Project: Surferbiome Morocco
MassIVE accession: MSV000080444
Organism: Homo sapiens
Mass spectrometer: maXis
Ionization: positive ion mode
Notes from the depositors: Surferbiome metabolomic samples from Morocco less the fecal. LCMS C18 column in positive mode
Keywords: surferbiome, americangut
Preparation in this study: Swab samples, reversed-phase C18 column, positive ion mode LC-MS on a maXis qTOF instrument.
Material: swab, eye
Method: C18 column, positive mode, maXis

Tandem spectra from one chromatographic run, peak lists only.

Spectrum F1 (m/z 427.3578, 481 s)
strong (>30%): 205.194 427.354
medium (5-30%): 93.069 109.101 147.117 155.142 163.146 177.127 186.995 189.169 191.181 218.199 241.214 259.207 304.250 315.266 409.365 425.373

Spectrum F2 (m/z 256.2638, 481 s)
strong (>30%): 256.264
medium (5-30%): 78.883 99.079 101.060 115.110 117.006 121.068 125.133 159.019 163.078 195.092 196.199 200.116 216.078 233.900 239.254
weak (<5%): 232.034 233.050

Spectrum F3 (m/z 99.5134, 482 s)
strong (>30%): 83.049

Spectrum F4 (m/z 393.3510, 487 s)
strong (>30%): 83.091 91.056 95.086 105.072 107.086 111.116 119.087 133.103 143.103 145.099 174.126 185.133 211.142 227.208 307.180 375.319 377.324 393.350

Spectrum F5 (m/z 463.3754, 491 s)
strong (>30%): 87.053 105.070 139.122 159.111 201.170 204.184 239.144 247.166 268.224 279.225 331.225 381.346 383.323 386.330 425.348 444.368 446.369 463.369

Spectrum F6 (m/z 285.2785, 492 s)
strong (>30%): 285.276
medium (5-30%): 89.060 103.078 117.087 123.084 125.099 139.110 145.115 157.129 167.146 185.792 187.174 201.186 223.175 229.229 243.281 248.250 265.259

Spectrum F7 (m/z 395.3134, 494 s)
strong (>30%): 395.310
medium (5-30%): 97.069 97.103 134.099 148.122 151.154 157.830 176.150 183.112 207.211 247.233 260.252 265.272 337.108 351.121 377.348 393.213 393.306

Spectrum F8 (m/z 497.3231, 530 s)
strong (>30%): 497.324
medium (5-30%): 87.045 105.037 125.097 175.141 200.170 203.174 211.116 218.945 261.163 305.055 337.107 365.165 481.369 494.096 495.268 495.368 495.794

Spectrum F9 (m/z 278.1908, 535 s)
strong (>30%): 278.189
medium (5-30%): 117.068 118.077 141.070 145.110 155.132 178.084 179.088 180.087 190.077 191.088 193.101 205.139 215.097 217.111 218.107 233.128 236.137

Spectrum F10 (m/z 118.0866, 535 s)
strong (>30%): 118.087
medium (5-30%): 100.113
weak (<5%): 116.387

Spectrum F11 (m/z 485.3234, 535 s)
strong (>30%): 483.375 485.329
medium (5-30%): 97.063 154.146 159.094 161.083 168.130 177.024 177.114 218.140 232.125 264.266 266.160 295.233 335.825 443.262 450.828 452.319

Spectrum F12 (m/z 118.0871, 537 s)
strong (>30%): 118.087
medium (5-30%): 107.913
